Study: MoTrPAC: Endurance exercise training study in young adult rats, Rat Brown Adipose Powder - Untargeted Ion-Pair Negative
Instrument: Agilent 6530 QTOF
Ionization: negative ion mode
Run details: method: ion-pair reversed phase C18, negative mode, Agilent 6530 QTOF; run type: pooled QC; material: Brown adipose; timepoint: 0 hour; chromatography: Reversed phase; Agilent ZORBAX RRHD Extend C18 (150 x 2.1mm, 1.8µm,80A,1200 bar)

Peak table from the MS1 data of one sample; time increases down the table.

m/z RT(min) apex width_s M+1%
318.076 6.87 2.9e3 6 -
760.099 6.87 2.5e3 5 -
580.120 6.87 2.4e3 4 -
888.056 6.87 2.2e3 5 57
642.064 6.87 2.0e3 5 -
220.977 6.87 1.9e3 5 -
716.048 6.87 1.9e3 5 -
555.990 6.87 1.8e3 8 -
566.104 6.88 9.2e3 7 22
823.120 6.88 7.3e3 5 -
1001.148 6.88 6.5e3 5 73
132.923 6.88 6.1e3 8 -
598.044 6.88 5.3e3 8 21
845.102 6.88 5.1e3 5 39
530.073 6.88 4.7e3 5 -
115.921 6.88 4.4e3 6 -
1017.114 6.88 4.4e3 5 50
178.844 6.88 4.3e3 7 -
409.983 6.88 4.3e3 5 -
189.040 6.88 4.0e3 7 -
867.083 6.88 3.8e3 7 -
851.118 6.88 3.5e3 6 -
981.019 6.88 3.3e3 79 -
1023.128 6.88 3.0e3 5 86
995.129 6.88 3.0e3 5 72
288.066 6.88 2.9e3 6 -
999.922 6.88 2.3e3 6 -
595.037 6.88 2.2e3 7 -
254.077 6.88 2.2e3 6 -
1170.153 6.88 2.2e3 4 -
601.980 6.88 2.2e3 4 -
1115.093 6.88 2.1e3 5 -
160.843 6.88 2.0e3 4 -
863.075 6.88 2.0e3 5 -
921.095 6.88 2.0e3 6 -
1195.140 6.88 1.9e3 4 -
905.128 6.88 1.9e3 4 -
599.993 6.88 1.8e3 7 -
964.206 6.90 9.3e3 4 38
980.170 6.90 7.8e3 4 38
958.188 6.90 7.1e3 4 33
669.080 6.90 6.2e3 6 39
733.117 6.90 5.6e3 6 -
180.842 6.90 4.9e3 6 -
427.984 6.90 4.9e3 7 -
476.074 6.90 4.7e3 7 24
1037.195 6.90 4.6e3 5 40
1136.217 6.90 4.3e3 4 -
755.100 6.90 4.1e3 6 -
927.111 6.90 4.1e3 6 51
1174.164 6.90 4.1e3 5 52
679.105 6.90 3.9e3 5 -
1152.185 6.90 3.8e3 4 64
986.187 6.90 3.7e3 4 -
346.057 6.90 3.5e3 7 -
1062.181 6.90 3.4e3 5 -
1158.199 6.90 3.3e3 4 -
620.026 6.90 3.2e3 7 -
801.126 6.90 3.1e3 6 -
143.046 6.90 2.8e3 7 -
749.082 6.90 2.8e3 5 -
924.107 6.90 2.8e3 6 -
902.124 6.90 2.7e3 5 -
1039.095 6.90 2.7e3 6 -
338.065 6.90 2.7e3 9 -
998.143 6.90 2.6e3 4 62
1196.146 6.90 2.6e3 4 -
534.010 6.90 2.5e3 7 -
979.165 6.90 2.5e3 5 -
1100.132 6.90 2.5e3 5 -
771.065 6.90 2.3e3 5 -
936.197 6.90 2.3e3 4 -
691.061 6.90 2.3e3 5 -
614.012 6.90 2.3e3 6 -
1130.197 6.90 2.2e3 4 -
1096.120 6.90 2.2e3 4 -
1192.136 6.90 2.0e3 4 -
363.991 6.90 2.0e3 8 -
131.944 6.90 1.9e3 10 -
1180.178 6.90 1.9e3 4 -
1084.162 6.90 1.9e3 4 -
1078.146 6.90 1.8e3 5 -
861.075 6.90 1.8e3 5 -
410.061 6.92 9.0e3 8 19
486.046 6.92 8.4e3 7 21
495.082 6.92 8.2e3 6 -
350.040 6.92 7.6e3 7 -
361.996 6.92 5.7e3 7 -
629.114 6.92 5.2e3 6 -
391.053 6.92 4.5e3 6 -
1059.176 6.92 4.5e3 5 -
752.094 6.92 3.9e3 6 36
344.031 6.92 3.2e3 5 -
442.004 6.92 3.0e3 6 -
588.085 6.92 2.5e3 7 -
943.078 6.92 2.3e3 6 -
498.100 6.92 1.9e3 4 -
793.045 6.92 1.9e3 6 -
338.031 6.92 1.9e3 4 -
1081.155 6.92 1.8e3 5 -
